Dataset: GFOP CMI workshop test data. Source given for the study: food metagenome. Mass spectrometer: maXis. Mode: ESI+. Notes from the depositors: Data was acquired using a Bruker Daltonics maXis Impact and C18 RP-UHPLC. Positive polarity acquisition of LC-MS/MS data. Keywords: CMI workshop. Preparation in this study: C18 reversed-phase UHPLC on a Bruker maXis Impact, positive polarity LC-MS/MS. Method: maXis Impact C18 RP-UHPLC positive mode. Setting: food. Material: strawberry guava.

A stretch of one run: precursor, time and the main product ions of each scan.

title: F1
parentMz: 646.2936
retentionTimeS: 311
Mz: [166.086, 204.066, 285.124, 325.119, 337.119, 338.123, 448.189, 449.193, 450.202, 460.187, 461.194, 490.197, 491.203, 492.210, 522.223, 523.230, 613.266, 614.266]
abundance: [32, 36, 22, 45, 100, 22, 31, 39, 53, 32, 20, 81, 63, 49, 27, 24, 70, 25]

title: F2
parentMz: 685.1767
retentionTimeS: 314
Mz: [287.056, 341.103, 342.107, 523.124, 524.126, 685.174]
abundance: [22, 100, 22, 26, 8, 5]

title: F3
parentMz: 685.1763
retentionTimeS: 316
Mz: [287.056, 341.103, 342.106, 523.123, 524.129]
abundance: [22, 100, 24, 19, 7]

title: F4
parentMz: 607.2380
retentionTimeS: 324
Mz: [153.017, 181.050, 182.053, 223.097, 224.100, 261.114, 291.124, 301.144, 339.125, 357.134]
abundance: [4, 100, 11, 79, 10, 6, 10, 5, 5, 17]

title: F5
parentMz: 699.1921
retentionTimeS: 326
Mz: [287.056, 299.055, 355.118, 356.122, 357.127, 537.139, 538.144, 699.195]
abundance: [23, 9, 100, 22, 4, 27, 10, 5]

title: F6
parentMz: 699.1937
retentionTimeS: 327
Mz: [287.058, 299.056, 355.119, 356.122, 537.142, 538.143]
abundance: [20, 11, 100, 23, 22, 5]

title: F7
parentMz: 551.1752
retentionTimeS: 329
Mz: [153.019, 171.029, 181.050, 182.054, 237.113, 297.063, 315.069]
abundance: [63, 5, 100, 14, 25, 9, 5]

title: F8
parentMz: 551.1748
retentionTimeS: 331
Mz: [153.019, 154.021, 171.029, 181.050, 182.053, 237.112, 297.062, 315.073]
abundance: [56, 6, 5, 100, 11, 25, 5, 6]

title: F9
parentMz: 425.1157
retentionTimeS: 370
Mz: [131.050, 132.053, 167.033, 221.013, 257.035, 271.098, 272.097, 273.104, 303.051, 309.043, 327.053, 345.066, 346.072, 363.076, 364.081]
abundance: [22, 4, 61, 5, 8, 100, 24, 4, 5, 7, 20, 63, 16, 92, 19]

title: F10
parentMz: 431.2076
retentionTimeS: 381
Mz: [135.116, 177.128, 189.164, 195.029, 196.034, 237.077, 238.080]
abundance: [5, 5, 5, 100, 12, 24, 5]

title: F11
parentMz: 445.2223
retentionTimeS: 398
Mz: [135.116, 147.116, 153.056, 177.132, 195.029, 196.035, 203.184, 205.090, 223.095, 251.087, 287.052]
abundance: [8, 4, 5, 4, 100, 16, 6, 6, 6, 4, 17]

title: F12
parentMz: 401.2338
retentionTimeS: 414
Mz: [115.953, 133.974, 153.057, 177.093, 205.086, 206.090, 223.063, 223.098, 224.101, 237.078, 237.114, 331.190]
abundance: [5, 6, 50, 8, 85, 15, 6, 100, 13, 7, 8, 10]

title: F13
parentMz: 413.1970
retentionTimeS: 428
Mz: [121.108, 153.049, 167.032, 177.128, 195.029, 196.034, 219.100, 237.075, 237.111, 238.087]
abundance: [5, 5, 9, 8, 100, 14, 9, 24, 28, 7]

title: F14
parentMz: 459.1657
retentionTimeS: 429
Mz: [181.051, 195.030, 196.036, 205.087, 206.088, 223.097, 224.100, 335.260]
abundance: [7, 9, 4, 72, 9, 100, 15, 6]

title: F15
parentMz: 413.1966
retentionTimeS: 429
Mz: [123.081, 153.054, 154.058, 167.035, 177.055, 177.095, 191.145, 195.028, 196.036, 209.120, 219.103, 220.105, 221.110, 237.078, 237.113, 238.120, 269.037, 331.189]
abundance: [9, 42, 4, 10, 14, 9, 4, 37, 5, 4, 78, 12, 5, 15, 100, 6, 6, 11]

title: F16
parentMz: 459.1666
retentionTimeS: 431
Mz: [91.055, 121.100, 177.092, 181.052, 183.035, 195.030, 205.086, 206.092, 219.099, 223.098, 224.098, 225.105, 237.075, 237.113, 335.259, 337.275, 457.274]
abundance: [4, 4, 5, 18, 4, 31, 55, 11, 4, 100, 19, 4, 8, 8, 7, 6, 8]

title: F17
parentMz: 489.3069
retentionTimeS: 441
Mz: [113.021, 165.019, 173.096, 177.052, 195.030, 207.065, 219.104, 237.076, 237.113, 238.118, 257.074, 269.087, 311.129, 313.273]
abundance: [6, 7, 5, 6, 28, 11, 39, 13, 100, 14, 9, 6, 21, 7]

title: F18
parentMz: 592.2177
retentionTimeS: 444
Mz: [262.074, 280.085, 322.129, 323.132, 324.108]
abundance: [5, 13, 100, 21, 10]

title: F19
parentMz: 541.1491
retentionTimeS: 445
Mz: [91.054, 131.052, 167.037, 255.067, 256.071, 271.060, 271.098, 272.065, 272.102, 313.125, 359.129, 360.133, 361.135]
abundance: [4, 7, 4, 21, 5, 36, 31, 5, 8, 5, 100, 20, 4]

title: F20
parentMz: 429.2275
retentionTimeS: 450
Mz: [195.029, 196.033, 205.087, 206.092, 223.095, 224.097, 251.093]
abundance: [100, 13, 14, 4, 24, 5, 6]

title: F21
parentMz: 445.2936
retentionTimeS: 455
Mz: [149.133, 205.087, 206.090, 223.096, 224.101, 287.059]
abundance: [5, 47, 8, 100, 12, 8]

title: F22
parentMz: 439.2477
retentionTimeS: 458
Mz: [145.098, 177.052, 177.093, 181.051, 195.029, 196.031, 219.102, 220.103, 237.079, 237.112, 238.080, 238.113]
abundance: [6, 7, 5, 13, 100, 8, 45, 5, 30, 57, 7, 6]

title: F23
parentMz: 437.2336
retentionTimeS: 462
Mz: [145.100, 173.134, 195.029, 196.034, 219.103, 237.075, 237.112, 238.081, 261.075]
abundance: [8, 5, 100, 5, 11, 26, 22, 4, 5]

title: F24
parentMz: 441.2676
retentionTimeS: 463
Mz: [181.051, 195.030, 196.032, 205.084, 219.102, 220.107, 221.117, 223.097, 237.076, 237.112, 238.081, 238.117]
abundance: [9, 100, 4, 16, 33, 8, 4, 44, 27, 62, 5, 10]

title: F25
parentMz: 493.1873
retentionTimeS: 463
Mz: [167.033, 181.050, 182.056, 195.028, 221.083, 223.095, 224.096, 271.096, 272.103, 283.098, 325.146]
abundance: [6, 100, 15, 5, 6, 31, 5, 33, 7, 7, 7]

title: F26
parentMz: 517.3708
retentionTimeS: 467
Mz: [131.048, 167.034, 179.034, 195.030, 197.044, 235.097, 271.097, 272.101, 283.097, 284.099, 339.160, 340.164, 517.372]
abundance: [5, 8, 38, 26, 6, 16, 93, 9, 65, 7, 100, 9, 71]

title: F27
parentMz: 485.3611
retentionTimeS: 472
Mz: [181.049, 195.027, 219.104, 237.080, 237.113, 238.116, 321.277, 485.361]
abundance: [7, 23, 45, 5, 72, 8, 11, 100]

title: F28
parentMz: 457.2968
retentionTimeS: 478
Mz: [177.054, 177.092, 195.029, 196.034, 205.087, 219.104, 237.080, 237.112, 238.115, 251.089]
abundance: [6, 4, 62, 7, 5, 54, 11, 100, 19, 4]

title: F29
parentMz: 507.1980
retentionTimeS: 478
Mz: [131.050, 167.034, 179.033, 181.050, 182.056, 195.030, 196.032, 197.046, 221.080, 237.081, 237.113, 271.097, 272.102, 283.095, 284.101, 325.141, 326.154, 339.164]
abundance: [7, 13, 12, 59, 12, 26, 5, 4, 9, 5, 10, 100, 20, 13, 6, 18, 5, 5]

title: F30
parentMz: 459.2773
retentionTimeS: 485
Mz: [149.134, 179.032, 181.050, 195.031, 196.033, 219.102, 220.102, 223.100, 237.075, 237.114, 238.086, 238.114, 457.291]
abundance: [5, 7, 8, 100, 11, 26, 7, 5, 33, 82, 5, 8, 20]
